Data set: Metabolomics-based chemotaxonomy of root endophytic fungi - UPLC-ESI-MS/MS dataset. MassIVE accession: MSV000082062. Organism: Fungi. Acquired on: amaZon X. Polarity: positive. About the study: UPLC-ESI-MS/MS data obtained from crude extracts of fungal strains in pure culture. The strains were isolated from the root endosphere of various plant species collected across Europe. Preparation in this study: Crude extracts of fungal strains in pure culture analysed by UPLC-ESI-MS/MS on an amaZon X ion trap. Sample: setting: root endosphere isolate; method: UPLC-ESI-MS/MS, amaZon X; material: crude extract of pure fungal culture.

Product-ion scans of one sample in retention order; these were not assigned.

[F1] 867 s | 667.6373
623.376	100
624.389	32
649.377	22
313.113	12
650.301	7
625.384	6
377.275	6
405.210	3
295.072	3
621.357	3
314.178	2
651.215	2
269.076	2
596.487	2

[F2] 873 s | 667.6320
623.391	100
624.378	42
649.353	25
650.412	10
625.372	8
313.082	7
377.236	6
651.308	4
621.242	3
269.096	3
333.114	3
605.375	3
647.274	3
473.326	2

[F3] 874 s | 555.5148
537.194	100
327.104	75
511.183	66
538.311	61
277.107	55
347.118	49
493.228	47
536.421	46
539.267	40
367.104	40
417.241	40
441.363	35
371.160	34
331.214	34

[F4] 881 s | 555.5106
511.215	100
355.206	98
417.302	78
539.302	48
327.122	46
537.123	44
222.057	41
537.463	37
512.211	32
538.528	31
371.177	28
493.166	26
271.241	26
281.064	24

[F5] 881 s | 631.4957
433.284	100
335.204	50
471.339	29
434.262	22
613.367	13
247.096	9
336.163	8
223.049	7
472.348	7
318.223	7
415.285	7
614.350	6
319.202	6
317.233	4

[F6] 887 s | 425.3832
423.186	100
407.333	95
408.289	41
285.228	19
313.136	18
381.423	13
361.178	13
213.005	11
284.241	11
203.066	10
268.991	10
404.991	10
379.991	10
221.179	9

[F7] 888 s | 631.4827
433.281	100
335.213	63
207.090	33
471.387	31
434.232	27
613.440	26
614.396	15
336.216	15
223.074	13
247.156	10
415.223	9
293.160	6
611.406	6
612.411	5

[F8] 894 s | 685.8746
599.218	100
683.419	59
667.225	39
641.213	32
640.345	30
600.202	21
543.154	20
640.129	19
559.199	18
557.278	17
543.355	15
515.393	15
667.487	14
405.116	14

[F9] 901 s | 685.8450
599.276	100
675.241	49
640.216	46
563.147	32
555.428	29
604.269	27
250.990	22
429.209	21
391.178	21
643.179	19
513.367	18
668.459	17
573.335	16
642.292	16

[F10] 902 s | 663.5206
607.323	100
551.265	96
552.269	37
608.266	36
495.259	33
496.257	20
549.271	15
336.125	8
449.211	5
645.379	3
497.207	3
553.271	3
629.265	3
575.246	2

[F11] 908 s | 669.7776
625.388	100
626.390	30
651.364	25
627.421	13
652.399	12
313.116	9
379.278	7
333.170	5
295.130	4
389.248	4
598.484	3
653.392	3
654.380	2
623.155	2

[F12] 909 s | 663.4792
551.283	100
607.297	74
549.297	50
552.305	42
489.310	34
495.245	33
336.107	29
608.342	28
575.356	23
496.269	22
449.194	19
576.368	14
550.181	13
645.399	13

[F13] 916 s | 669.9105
583.350	100
653.411	85
625.389	48
335.197	27
626.400	24
651.389	20
654.470	16
615.433	13
502.332	10
652.399	8
531.310	8
391.269	8
571.337	8
553.301	7

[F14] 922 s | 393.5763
268.131	100
269.162	48
267.117	24
335.262	17
211.129	10
199.084	10
323.127	6
227.117	6
375.140	5
291.134	5
251.121	5
270.150	4
283.194	4
322.257	4

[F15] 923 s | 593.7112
313.109	100
314.082	19
577.223	14
509.216	7
578.238	6
547.408	3
575.303	3
315.084	3
215.067	3
469.096	2
347.149	2
232.017	2
441.273	2
469.299	2

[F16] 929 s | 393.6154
268.118	100
269.139	42
267.139	22
335.216	11
199.091	10
309.151	7
375.332	7
251.102	7
323.168	6
270.159	5
201.097	5
211.047	5
265.136	5
249.274	5

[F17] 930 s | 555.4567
313.062	100
513.275	79
511.219	64
371.295	57
465.126	49
327.144	37
467.162	36
536.345	35
537.234	33
493.204	32
199.051	31
509.359	29
512.197	22
314.037	22

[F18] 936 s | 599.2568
317.157	100
318.134	31
497.314	22
597.254	15
423.219	15
498.321	12
579.291	10
555.181	10
493.226	8
451.272	6
583.577	6
538.158	6
449.122	6
511.235	6

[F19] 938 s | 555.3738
551.273	100
511.190	80
313.113	71
371.170	60
551.708	48
327.097	37
552.360	36
535.303	35
493.211	33
467.240	27
550.426	27
553.270	26
347.158	25
537.136	22

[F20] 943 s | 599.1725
317.196	100
555.204	46
597.383	26
318.243	18
556.255	13
511.168	12
581.241	10
337.199	10
497.281	10
498.251	9
311.209	9
423.202	6
579.293	6
580.427	6

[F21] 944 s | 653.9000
317.156	100
373.159	34
318.195	19
486.327	6
374.223	6
375.109	5
635.414	4
319.196	4
480.280	4
482.284	3
414.956	3
464.323	3
589.292	3
214.141	3

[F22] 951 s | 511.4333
467.159	100
283.167	88
495.348	67
343.055	65
327.086	65
465.336	58
468.123	44
256.171	43
371.071	34
466.427	33
423.206	32
303.044	30
492.326	29
493.151	26

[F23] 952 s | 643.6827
333.181	100
389.188	93
599.222	35
449.230	31
555.318	24
474.084	23
625.272	21
557.211	20
475.134	19
556.185	19
429.108	18
600.446	17
603.803	16
325.105	14

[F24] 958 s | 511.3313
467.205	100
327.149	90
283.130	88
495.318	47
343.115	42
303.087	33
465.254	33
427.127	31
493.193	30
455.354	28
284.144	27
428.145	26
414.709	26
442.048	23

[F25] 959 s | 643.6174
627.425	100
599.237	84
641.442	67
475.169	41
474.233	40
467.251	30
333.208	27
600.119	25
537.243	22
555.240	20
557.226	20
429.182	19
581.257	19
331.260	17

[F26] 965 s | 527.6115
483.362	100
313.130	60
259.039	34
484.333	24
509.314	11
327.208	9
295.175	8
260.078	8
269.105	7
314.088	7
513.085	5
485.344	5
315.111	5
510.194	5

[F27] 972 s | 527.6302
483.300	100
313.116	68
327.147	66
509.164	45
259.009	42
509.404	31
484.275	19
260.059	18
358.281	13
314.016	13
510.163	10
357.101	10
269.235	10
511.218	10

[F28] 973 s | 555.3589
511.180	100
551.261	70
537.333	44
371.168	33
512.240	23
493.216	20
283.195	16
387.071	16
494.152	16
553.387	15
222.071	15
467.306	14
538.414	14
270.270	13

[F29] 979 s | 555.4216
511.202	100
371.156	46
537.270	43
347.060	26
539.312	23
234.989	23
509.121	22
538.403	22
273.051	22
553.281	20
298.347	19
449.315	19
385.054	17
487.473	15

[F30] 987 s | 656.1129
317.186	100
373.191	64
318.219	13
640.244	12
374.216	12
375.235	11
319.182	8
609.311	5
599.239	3
608.344	3
541.248	3
639.324	2
530.772	2
241.081	2

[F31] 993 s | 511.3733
428.288	100
283.142	53
467.267	52
342.969	44
493.319	41
465.230	35
303.046	35
371.174	31
423.040	29
397.316	28
494.471	27
385.228	23
405.178	23
327.156	22

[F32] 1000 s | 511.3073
343.135	100
467.270	96
283.117	79
465.352	61
327.121	57
468.175	52
493.410	38
361.156	35
495.271	32
371.185	29
423.150	28
381.178	23
449.189	22
509.224	21

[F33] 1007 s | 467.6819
239.062	100
423.153	80
421.434	74
283.154	73
354.968	52
259.065	52
451.384	44
149.107	43
449.197	43
451.124	36
317.027	26
299.232	25
240.114	23
311.034	23

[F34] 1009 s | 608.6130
589.432	100
354.997	86
606.341	61
547.359	38
519.415	31
388.272	26
227.210	25
591.381	25
351.175	24
345.127	23
590.539	23
509.275	23
571.324	19
342.991	17

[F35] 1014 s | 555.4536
511.172	100
537.316	51
371.159	44
347.112	35
387.087	34
481.304	26
327.094	25
423.227	19
493.247	19
305.132	18
535.554	18
511.523	18
536.396	17
235.052	17

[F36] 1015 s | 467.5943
451.342	100
283.093	97
421.307	72
239.078	68
259.031	56
449.319	52
354.948	34
395.076	29
379.201	24
311.092	24
213.093	24
450.394	23
452.257	21
297.084	21

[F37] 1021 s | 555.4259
371.173	100
493.206	71
511.155	63
537.287	62
512.195	59
373.210	53
509.273	48
539.035	43
299.121	39
387.213	39
313.121	39
539.371	38
388.143	38
203.991	33

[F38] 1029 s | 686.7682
640.305	100
641.314	36
429.039	32
643.316	30
430.003	27
600.239	23
684.416	21
430.995	17
599.183	13
669.433	12
668.325	11
442.775	9
196.043	9
515.215	9

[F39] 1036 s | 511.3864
467.176	100
327.159	93
283.096	93
495.269	65
343.090	57
466.355	39
493.235	35
371.164	34
442.039	32
256.129	31
265.062	28
492.281	27
259.075	25
495.010	24

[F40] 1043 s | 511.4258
283.159	100
493.310	99
465.268	94
467.219	92
343.109	77
327.115	72
495.291	34
355.178	33
431.962	32
359.046	30
371.162	29
496.299	27
361.243	25
468.226	25

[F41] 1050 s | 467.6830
421.249	100
239.085	87
449.305	83
451.147	75
259.049	73
355.059	67
422.291	65
423.208	56
283.127	54
451.378	54
448.317	44
450.131	44
133.064	38
452.361	35

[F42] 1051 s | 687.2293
640.319	100
641.307	37
643.305	28
668.299	22
669.319	19
600.215	15
417.008	14
601.292	14
599.191	13
685.334	13
642.354	13
537.194	12
625.310	10
516.373	9

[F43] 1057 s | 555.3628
539.317	100
511.187	96
385.144	60
283.129	53
553.179	43
512.316	41
423.206	38
449.098	38
493.185	36
467.250	34
405.184	34
537.212	34
470.038	32
443.366	32

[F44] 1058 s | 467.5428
423.190	100
283.105	86
421.207	69
449.317	66
239.036	51
451.215	33
310.965	31
259.041	31
335.124	29
337.208	27
450.094	27
422.199	25
355.056	23
133.120	23

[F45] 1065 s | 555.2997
511.228	100
371.188	60
509.368	55
535.462	48
513.223	48
537.180	43
539.331	40
493.203	36
538.486	35
423.197	34
449.256	33
512.188	33
488.397	31
553.312	31

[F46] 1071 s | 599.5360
555.183	100
511.175	94
545.317	93
587.803	61
556.208	51
537.263	50
589.145	44
583.306	44
579.154	44
578.328	40
579.513	37
288.906	35
581.231	35
580.105	34

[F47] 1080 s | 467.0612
463.361	100
462.370	73
462.703	72
464.129	67
465.372	55
464.913	47
463.669	38
461.191	37
460.383	34
337.202	34
461.558	28
451.269	27
444.942	24
461.905	21

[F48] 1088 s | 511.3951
467.187	100
493.398	61
468.205	42
327.065	40
488.009	40
377.140	33
501.607	31
475.309	31
492.201	30
494.445	30
490.219	29
508.680	27
489.562	27
470.833	27

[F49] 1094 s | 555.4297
511.248	100
537.221	53
519.085	32
305.113	30
375.272	30
419.366	30
465.053	29
411.112	29
257.209	26
533.013	25
538.260	25
528.307	23
533.679	23
536.635	22

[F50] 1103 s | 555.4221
511.206	100
493.265	65
474.085	60
443.397	51
512.204	50
287.032	47
539.493	47
490.118	46
530.084	44
536.930	43
538.637	42
519.065	42
222.082	39
449.299	39

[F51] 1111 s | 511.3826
467.205	100
491.574	39
494.148	38
495.676	36
499.584	33
463.991	32
509.171	31
490.999	28
489.221	27
501.290	25
493.222	25
409.897	25
487.837	23
488.459	23

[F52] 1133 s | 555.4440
511.234	100
493.281	70
494.578	67
533.425	62
525.758	59
509.236	53
539.619	45
542.432	44
471.814	44
492.085	44
362.812	37
467.221	37
534.926	36
491.411	36

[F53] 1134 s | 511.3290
502.473	100
467.217	95
452.964	80
492.307	76
484.308	68
487.934	66
493.193	63
492.522	60
486.892	58
490.191	52
501.850	51
491.678	51
492.781	50
485.834	48

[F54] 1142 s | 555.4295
511.263	100
467.163	56
509.817	46
512.180	44
536.028	42
537.264	40
494.118	36
497.089	35
493.164	33
553.742	32
362.890	31
530.251	29
455.910	29
423.156	28

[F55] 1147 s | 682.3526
210.121	100
228.137	60
665.303	42
555.173	32
455.277	28
595.929	26
636.648	22
274.178	20
666.259	18
534.084	14
667.180	13
456.334	12
609.022	11
331.959	10

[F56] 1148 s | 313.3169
109.110	100
123.037	62
296.361	61
185.144	59
294.209	56
195.137	51
137.035	44
219.183	40
125.065	39
239.147	39
295.852	37
257.173	34
237.165	34
295.187	32

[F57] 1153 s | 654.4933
210.065	100
196.067	90
214.022	69
228.103	52
541.200	38
427.248	33
635.094	32
442.198	31
527.236	31
626.305	26
211.085	21
545.500	17
619.030	16
552.678	15

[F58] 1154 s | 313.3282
109.064	100
296.313	56
107.096	46
103.072	41
219.187	30
239.145	30
111.111	30
149.141	27
113.053	22
122.948	21
121.146	20
293.709	20
257.178	20
292.804	19

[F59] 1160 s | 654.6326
196.075	100
210.092	45
441.256	30
214.049	30
626.295	29
541.243	16
595.428	14
593.648	14
428.242	14
527.201	12
427.289	11
627.169	11
628.522	11
644.538	10

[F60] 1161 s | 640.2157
196.088	100
214.094	46
621.218	44
527.297	42
622.234	29
528.226	18
612.278	17
567.054	13
427.186	12
445.098	9
197.020	8
617.298	8
445.340	6
594.491	6
